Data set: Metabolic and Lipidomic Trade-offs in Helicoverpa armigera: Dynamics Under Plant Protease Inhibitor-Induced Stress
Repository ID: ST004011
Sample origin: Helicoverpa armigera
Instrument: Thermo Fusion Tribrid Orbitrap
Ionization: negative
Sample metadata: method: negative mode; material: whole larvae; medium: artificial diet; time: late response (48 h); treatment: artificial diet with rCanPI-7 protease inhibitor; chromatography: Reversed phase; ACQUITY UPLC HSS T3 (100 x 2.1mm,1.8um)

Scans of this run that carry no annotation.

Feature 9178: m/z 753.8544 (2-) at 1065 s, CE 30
102.957 21; 112.986 100; 173.490 42; 180.973 44; 238.932 44; 248.961 98; 306.919 58; 316.948 39; 374.908 34; 384.935 33; 408.351 12; 442.893 33; 452.923 17; 731.794 12.

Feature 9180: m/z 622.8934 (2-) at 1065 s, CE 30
97.308 2; 112.985 100; 121.189 2; 123.851 2; 159.665 2; 173.482 6; 173.492 12; 180.973 30; 248.961 98; 316.948 50; 382.285 2; 384.936 19; 397.253 2; 452.924 6.

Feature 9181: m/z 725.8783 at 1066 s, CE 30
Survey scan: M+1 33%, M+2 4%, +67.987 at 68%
112.985 100; 113.989 15; 124.026 4; 146.902 4; 168.845 4; 180.973 42; 181.976 11; 224.152 4; 248.960 91; 249.964 40; 316.948 31; 317.951 18; 349.146 5; 384.936 11.

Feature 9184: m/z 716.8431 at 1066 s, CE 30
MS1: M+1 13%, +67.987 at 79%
87.013 8; 102.956 16; 104.954 53; 112.986 36; 172.941 27; 180.973 24; 238.931 11; 240.929 100; 248.960 26; 308.916 39; 369.919 9; 474.144 7; 500.870 8; 615.536 7.

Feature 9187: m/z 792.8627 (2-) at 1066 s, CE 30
112.986 37; 173.486 5; 180.973 18; 248.961 100; 316.948 72; 384.935 25; 452.923 8; 520.910 3.

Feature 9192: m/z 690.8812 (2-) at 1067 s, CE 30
112.986 84; 173.490 20; 180.973 32; 248.961 100; 250.469 2; 316.948 68; 384.935 26; 452.923 10; 498.456 3; 520.912 6; 528.281 3; 612.874 3; 1133.669 3; 1186.433 3.

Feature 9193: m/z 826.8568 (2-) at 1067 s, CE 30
112.985 100; 173.484 22; 173.493 12; 180.973 26; 248.961 86; 279.233 49; 316.948 64; 384.936 25; 407.155 7; 452.923 20; 520.912 12; 766.539 10; 1012.948 7; 1482.702 7.

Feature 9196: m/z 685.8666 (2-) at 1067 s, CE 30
102.956 25; 112.986 100; 173.482 18; 173.491 47; 180.973 27; 238.932 44; 248.960 82; 306.919 53; 316.948 45; 374.907 23; 384.935 25; 405.751 8; 442.894 13; 452.922 10.

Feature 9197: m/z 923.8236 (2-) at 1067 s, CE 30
111.589 19; 112.986 100; 167.532 18; 173.492 30; 180.973 24; 238.932 20; 248.961 72; 306.919 24; 316.948 30; 409.417 20; 442.826 21; 586.825 18; 1324.358 23; 1641.885 22.

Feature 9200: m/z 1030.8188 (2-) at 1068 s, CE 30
86.281 16; 88.262 17; 92.086 16; 112.985 100; 173.485 96; 173.494 29; 246.892 17; 248.961 68; 262.420 17; 316.949 57; 322.412 18; 358.530 16; 419.069 17; 1836.543 22.

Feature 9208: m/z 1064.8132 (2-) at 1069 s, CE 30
112.986 61; 112.989 13; 173.489 100; 180.973 29; 248.960 78; 302.327 11; 316.948 80; 320.707 13; 384.936 56; 427.722 12; 452.923 29; 520.909 14; 713.941 12; 960.880 11.

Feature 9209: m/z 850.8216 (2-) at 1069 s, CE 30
98.114 7; 102.957 7; 112.985 21; 170.944 15; 173.483 30; 173.493 19; 180.973 9; 238.932 65; 248.961 28; 306.919 100; 316.948 25; 374.907 49; 406.699 8; 442.894 21.

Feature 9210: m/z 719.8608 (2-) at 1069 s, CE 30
102.957 20; 112.986 100; 173.485 49; 180.973 28; 238.932 53; 248.961 98; 306.919 46; 316.948 46; 337.897 8; 374.908 22; 384.937 20; 442.895 14; 795.254 8; 1396.542 8.

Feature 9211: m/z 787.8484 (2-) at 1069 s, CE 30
102.957 17; 112.985 90; 173.481 15; 173.490 100; 180.973 28; 238.932 30; 248.961 77; 306.919 35; 316.948 30; 374.906 24; 384.936 15; 442.893 20; 510.881 17; 1054.350 12.

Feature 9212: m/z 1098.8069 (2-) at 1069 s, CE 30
110.926 14; 112.985 58; 118.932 14; 129.295 13; 173.485 100; 173.494 25; 180.973 20; 248.960 44; 316.947 20; 406.235 13; 586.465 13; 844.308 14; 953.763 15; 1206.810 15.

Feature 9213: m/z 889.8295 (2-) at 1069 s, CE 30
112.986 44; 173.487 100; 180.973 17; 248.961 32; 303.552 10; 306.920 15; 316.948 20; 437.715 9; 452.924 12; 462.077 9; 656.485 9; 759.431 9; 1390.285 10; 1597.238 11.

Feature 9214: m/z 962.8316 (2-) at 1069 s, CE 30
84.070 10; 112.985 100; 173.486 71; 180.973 22; 248.960 80; 296.269 11; 316.948 66; 326.775 11; 384.937 27; 407.281 10; 423.804 10; 452.923 25; 520.910 16; 1449.380 12.

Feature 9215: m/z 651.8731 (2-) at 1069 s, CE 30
102.957 31; 112.986 100; 170.944 15; 173.483 47; 173.493 36; 180.973 31; 238.932 64; 248.961 91; 306.919 56; 316.948 48; 374.907 27; 442.897 18; 568.338 8; 600.125 9.

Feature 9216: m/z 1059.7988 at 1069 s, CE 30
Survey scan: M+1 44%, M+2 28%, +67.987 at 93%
96.026 29; 112.985 100; 149.884 32; 207.775 28; 222.141 28; 248.960 47; 258.964 32; 299.241 31; 406.127 30; 406.188 32; 492.340 42; 884.263 30.

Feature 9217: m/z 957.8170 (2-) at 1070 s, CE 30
112.986 100; 148.811 34; 148.821 39; 148.828 89; 148.838 75; 148.846 48; 148.855 46; 173.483 40; 173.490 40; 180.974 37; 248.961 75; 689.092 26; 1243.267 27; 1695.899 27.

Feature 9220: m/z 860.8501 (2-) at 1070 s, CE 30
112.986 40; 138.620 2; 173.490 14; 180.973 24; 248.961 100; 316.948 94; 384.936 42; 425.958 2; 452.923 15; 472.782 2; 520.910 5; 588.895 2; 1516.251 2; 1581.154 2.

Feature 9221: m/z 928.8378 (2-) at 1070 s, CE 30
112.985 40; 173.482 5; 173.492 11; 180.973 18; 248.961 88; 316.948 100; 347.052 3; 384.936 51; 407.459 3; 407.491 4; 452.923 22; 520.911 10; 1643.560 4; 1789.487 3.

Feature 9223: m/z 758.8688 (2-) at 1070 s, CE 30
112.985 87; 161.984 4; 173.488 25; 180.973 31; 248.961 100; 316.948 80; 316.969 5; 363.424 3; 369.985 3; 384.935 35; 452.923 24; 520.912 11; 588.903 4; 630.661 3.

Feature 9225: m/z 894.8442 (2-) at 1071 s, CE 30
112.986 100; 173.490 75; 180.973 34; 248.961 77; 316.948 54; 384.935 39; 405.601 8; 452.923 20; 520.910 19; 523.874 7; 588.900 9; 903.887 8; 1062.991 7; 1525.472 8.

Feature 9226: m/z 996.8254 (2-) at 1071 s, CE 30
112.985 59; 173.488 40; 180.973 23; 238.632 8; 248.961 84; 256.669 9; 316.948 100; 384.935 68; 407.878 11; 452.923 36; 520.910 19; 721.332 8; 1224.617 8; 1693.297 8.

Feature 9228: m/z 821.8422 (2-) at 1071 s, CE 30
112.985 100; 173.483 26; 173.492 35; 180.973 38; 238.932 32; 248.960 66; 306.919 42; 316.948 53; 374.906 34; 384.936 26; 408.255 15; 442.895 18; 510.882 23; 512.275 16.

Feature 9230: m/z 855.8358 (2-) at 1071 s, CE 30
112.985 50; 173.480 15; 173.489 100; 180.973 26; 227.090 8; 238.932 8; 248.961 45; 283.994 8; 306.918 10; 316.948 23; 374.908 11; 384.935 12; 442.894 12; 795.870 8.

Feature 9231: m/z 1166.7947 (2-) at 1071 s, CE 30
112.986 83; 156.227 18; 173.483 94; 173.493 100; 248.961 56; 316.948 19; 323.153 17; 405.981 25; 407.543 18; 648.814 20; 730.898 20; 855.636 19; 1206.491 20; 1994.606 22.

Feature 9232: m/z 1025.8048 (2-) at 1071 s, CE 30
91.805 19; 112.985 53; 144.927 19; 167.114 19; 173.484 100; 173.493 64; 180.973 30; 248.961 53; 316.948 19; 406.751 31; 406.778 28; 417.030 19; 552.958 20; 1436.847 20.

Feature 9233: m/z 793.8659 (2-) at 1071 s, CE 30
112.986 70; 113.989 10; 148.832 22; 148.841 11; 148.850 8; 173.487 17; 180.973 23; 248.961 100; 249.964 32; 316.948 76; 317.952 25; 384.935 26; 385.939 10; 452.923 10.

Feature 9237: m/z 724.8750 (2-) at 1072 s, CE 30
112.986 39; 180.973 25; 248.961 100; 316.948 58; 384.936 14; 452.923 4; 520.910 1.

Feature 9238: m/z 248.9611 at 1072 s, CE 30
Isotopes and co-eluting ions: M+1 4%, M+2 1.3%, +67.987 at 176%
84.990 1; 112.985 100; 173.488 3.

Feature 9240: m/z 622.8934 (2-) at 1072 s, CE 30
112.986 87; 173.489 13; 180.973 30; 248.961 100; 277.610 2; 316.948 54; 378.040 2; 384.936 19; 431.532 2; 452.923 6; 471.534 2; 591.580 2; 615.789 2; 1109.347 2.

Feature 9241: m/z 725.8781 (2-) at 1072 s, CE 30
83.433 3; 112.986 61; 113.989 10; 173.487 14; 180.973 37; 181.976 7; 248.961 100; 249.964 46; 311.216 3; 316.948 54; 317.951 26; 384.935 15; 385.940 9; 452.923 5.

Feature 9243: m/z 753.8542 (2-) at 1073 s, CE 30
102.957 19; 112.986 100; 173.491 35; 180.973 19; 238.931 35; 248.961 83; 306.919 51; 316.948 40; 374.907 17; 384.936 15; 408.568 12; 442.895 12; 452.924 17; 745.073 11.

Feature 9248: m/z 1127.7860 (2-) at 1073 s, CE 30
76.137 9; 93.673 7; 111.661 7; 112.986 22; 114.210 7; 117.379 7; 173.488 100; 210.990 9; 248.961 22; 410.975 8; 415.853 8; 1152.141 9.

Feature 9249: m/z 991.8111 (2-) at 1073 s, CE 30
112.985 100; 148.817 49; 148.826 64; 148.835 88; 148.844 55; 148.852 37; 173.490 58; 232.732 25; 248.961 51; 316.946 24; 704.935 24; 854.285 26; 1387.622 26; 1881.198 26.

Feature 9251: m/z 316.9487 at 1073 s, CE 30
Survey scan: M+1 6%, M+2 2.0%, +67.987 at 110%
112.985 100.

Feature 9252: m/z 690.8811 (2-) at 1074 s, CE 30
105.222 2; 112.985 80; 160.436 2; 173.486 13; 180.973 28; 248.961 100; 316.948 64; 335.203 2; 384.936 28; 418.831 3; 452.923 13; 520.909 7; 675.311 2; 940.546 2.

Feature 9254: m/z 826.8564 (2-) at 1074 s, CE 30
112.985 88; 173.482 7; 173.492 21; 180.973 30; 248.961 100; 279.233 31; 316.948 72; 384.936 38; 452.924 22; 520.911 14; 527.170 5; 588.900 9; 766.537 12; 1135.465 5.

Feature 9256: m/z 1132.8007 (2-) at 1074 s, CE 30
112.985 90; 173.482 37; 173.491 86; 180.973 18; 248.961 100; 249.819 17; 297.899 18; 316.948 57; 384.936 31; 407.022 20; 452.923 20; 520.909 19; 1492.063 18; 1998.937 22.

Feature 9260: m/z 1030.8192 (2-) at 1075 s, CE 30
112.986 100; 173.482 21; 173.491 27; 180.973 18; 248.961 62; 316.949 39; 384.937 16; 452.924 18; 520.915 15; 656.883 14; 1072.300 14; 1155.468 14; 1189.176 15; 1973.434 16.

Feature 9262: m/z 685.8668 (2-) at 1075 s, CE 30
102.957 13; 112.985 100; 173.490 23; 180.973 26; 238.932 42; 248.960 67; 306.919 50; 316.948 49; 319.007 11; 349.367 10; 374.906 29; 384.936 12; 397.258 10; 593.376 11.

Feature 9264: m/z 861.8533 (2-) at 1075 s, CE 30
112.986 72; 173.491 34; 180.973 24; 248.961 100; 249.964 32; 316.948 72; 317.951 29; 384.936 27; 385.939 17; 407.191 8; 435.596 8; 452.926 15; 453.924 8; 520.910 11.

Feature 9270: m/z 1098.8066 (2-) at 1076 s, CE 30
84.635 23; 96.788 20; 112.985 95; 173.484 73; 180.972 23; 248.960 100; 290.230 24; 316.948 27; 407.899 20; 730.895 19; 812.461 21; 1272.228 22; 1529.252 22; 1656.740 22.

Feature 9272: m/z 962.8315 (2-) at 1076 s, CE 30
112.986 100; 173.481 19; 173.491 80; 180.973 28; 221.519 10; 248.960 85; 316.948 54; 384.936 21; 406.197 10; 406.223 11; 452.922 17; 520.911 17; 774.860 11; 1223.637 12.

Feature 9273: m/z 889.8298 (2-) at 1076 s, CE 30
112.985 100; 173.482 73; 173.492 97; 180.972 29; 227.907 21; 248.960 62; 306.919 28; 316.947 50; 374.907 28; 406.583 25; 507.720 21; 679.422 23; 1329.977 22; 1666.590 22.

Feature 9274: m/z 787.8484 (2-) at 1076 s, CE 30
102.956 10; 112.986 63; 173.488 100; 180.973 14; 238.932 25; 248.961 46; 306.920 39; 316.928 11; 316.948 37; 374.906 14; 384.935 20; 406.301 11; 406.328 12; 442.896 19.

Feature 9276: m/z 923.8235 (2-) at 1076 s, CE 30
112.985 80; 139.641 20; 173.484 100; 173.493 60; 218.855 22; 248.960 53; 384.936 20; 407.029 21; 410.735 20; 479.499 22; 763.497 27; 1078.269 27; 1119.688 20; 1826.803 22.

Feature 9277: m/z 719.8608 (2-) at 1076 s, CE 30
102.957 13; 112.985 100; 173.491 58; 180.974 23; 225.081 12; 238.932 25; 248.961 62; 306.919 39; 316.948 40; 374.907 26; 384.936 12; 442.896 16; 928.934 10; 1295.365 10.

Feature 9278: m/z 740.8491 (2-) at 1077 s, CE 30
76.505 5; 112.985 29; 173.487 45; 180.973 23; 248.961 100; 258.572 5; 307.009 6; 316.948 56; 384.936 13; 396.216 5; 446.395 5; 567.484 4; 968.839 5; 1291.858 5.

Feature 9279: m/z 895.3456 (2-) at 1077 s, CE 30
112.986 93; 173.482 13; 173.491 36; 180.973 32; 248.961 100; 282.707 5; 316.948 71; 384.935 36; 452.923 27; 520.913 13; 588.898 10; 656.886 6; 1293.313 5; 1409.114 6.

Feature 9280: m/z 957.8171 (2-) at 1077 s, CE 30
112.985 54; 173.488 100; 180.973 15; 235.269 19; 248.960 45; 316.948 16; 374.907 15; 407.346 16; 448.799 15; 464.007 15; 736.014 15; 960.895 15; 1439.638 17; 1449.433 15.

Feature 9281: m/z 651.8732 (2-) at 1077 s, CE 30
102.956 21; 112.985 100; 148.822 17; 148.831 33; 148.840 21; 148.849 14; 173.490 20; 180.973 33; 238.932 50; 248.961 75; 306.919 52; 316.948 18; 374.907 16; 384.936 14.

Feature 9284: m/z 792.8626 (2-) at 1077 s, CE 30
112.986 38; 173.484 4; 173.493 3; 180.973 20; 248.961 100; 316.948 72; 384.936 26; 452.923 11; 520.912 4; 588.898 1.

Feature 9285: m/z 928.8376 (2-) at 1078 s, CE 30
112.986 46; 173.484 19; 173.493 9; 180.973 21; 248.961 100; 316.948 100; 316.969 6; 384.935 59; 406.436 4; 452.922 20; 520.911 12; 588.898 6; 1711.443 5; 1791.999 4.

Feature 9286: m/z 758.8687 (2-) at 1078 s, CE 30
112.985 84; 125.390 3; 162.288 3; 173.481 4; 173.490 26; 180.973 31; 206.994 3; 248.961 100; 316.948 67; 384.935 39; 418.832 6; 452.923 22; 520.911 8; 588.900 6.

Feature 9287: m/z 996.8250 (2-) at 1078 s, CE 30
112.986 77; 173.482 11; 173.491 38; 180.973 25; 248.961 91; 316.948 100; 384.935 64; 452.923 34; 520.912 14; 588.904 10; 607.235 7; 904.678 8; 992.025 7; 1223.953 7.

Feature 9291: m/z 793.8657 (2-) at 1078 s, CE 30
112.985 62; 173.486 61; 180.973 27; 181.976 7; 248.960 100; 249.964 30; 316.948 64; 317.951 35; 384.935 29; 385.939 17; 405.565 6; 452.923 11; 684.403 5; 1095.998 5.

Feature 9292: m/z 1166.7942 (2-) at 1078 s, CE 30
112.985 100; 116.504 21; 136.642 23; 173.491 85; 180.973 35; 182.795 23; 248.961 66; 254.431 21; 316.948 31; 384.935 22; 408.348 29; 408.380 42; 802.488 24; 1302.683 24.

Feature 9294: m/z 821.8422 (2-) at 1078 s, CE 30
112.985 74; 173.483 100; 173.493 78; 180.973 29; 222.273 18; 238.932 34; 248.961 74; 306.919 30; 316.948 55; 374.906 26; 415.557 18; 510.886 21; 925.106 19; 1173.853 20.

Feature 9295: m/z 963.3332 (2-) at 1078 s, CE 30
112.986 100; 173.485 42; 180.973 37; 248.961 84; 316.948 58; 384.936 29; 406.393 9; 406.422 6; 435.222 7; 452.924 19; 520.911 19; 588.897 11; 617.024 8; 1158.709 6.

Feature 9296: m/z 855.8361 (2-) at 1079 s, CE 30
112.986 91; 132.753 19; 173.482 54; 173.492 100; 180.973 24; 187.755 20; 248.960 76; 306.919 39; 316.947 47; 384.935 23; 406.794 23; 452.921 20; 579.403 19; 1635.087 22.

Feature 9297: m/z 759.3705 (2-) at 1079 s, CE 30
112.986 87; 148.820 4; 148.829 7; 148.839 6; 148.847 4; 173.485 7; 180.973 28; 248.961 100; 316.948 69; 317.952 4; 384.935 34; 452.923 24; 520.913 9; 588.898 6.

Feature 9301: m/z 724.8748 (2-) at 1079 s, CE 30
112.985 39; 173.490 1; 180.973 25; 248.961 100; 316.948 57; 384.935 15; 452.923 4; 520.911 1.

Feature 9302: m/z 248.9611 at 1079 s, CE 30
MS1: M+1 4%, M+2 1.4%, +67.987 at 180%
112.985 100; 173.486 3.

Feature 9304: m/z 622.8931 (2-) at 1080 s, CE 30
88.908 2; 112.985 96; 173.483 5; 173.492 5; 180.973 30; 248.960 100; 272.301 2; 316.948 53; 350.843 5; 384.935 14; 418.832 6; 452.923 6; 520.909 2; 582.937 2.

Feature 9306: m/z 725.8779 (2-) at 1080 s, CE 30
112.985 69; 113.989 7; 173.484 9; 180.973 34; 181.976 8; 248.961 100; 249.964 37; 250.963 4; 316.948 57; 317.952 33; 384.935 21; 385.939 12; 408.634 4; 453.927 4.

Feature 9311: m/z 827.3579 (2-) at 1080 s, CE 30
112.986 91; 173.488 35; 180.973 35; 248.960 100; 275.884 3; 316.948 64; 374.558 3; 384.936 34; 405.589 4; 452.923 25; 520.909 10; 521.910 4; 588.897 10; 621.896 3.

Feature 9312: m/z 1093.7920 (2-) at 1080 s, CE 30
112.985 59; 173.484 100; 173.493 60; 180.972 23; 248.961 31; 316.949 29; 385.625 23; 419.959 23; 458.795 22; 469.193 24; 1017.917 23; 1123.043 23; 1720.075 26; 1988.141 22.

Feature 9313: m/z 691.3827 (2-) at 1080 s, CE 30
112.985 94; 173.482 3; 173.491 10; 180.973 33; 248.961 100; 249.963 4; 316.948 60; 317.951 3; 384.935 27; 418.829 3; 452.924 10; 520.909 3; 615.010 2; 1365.309 2.
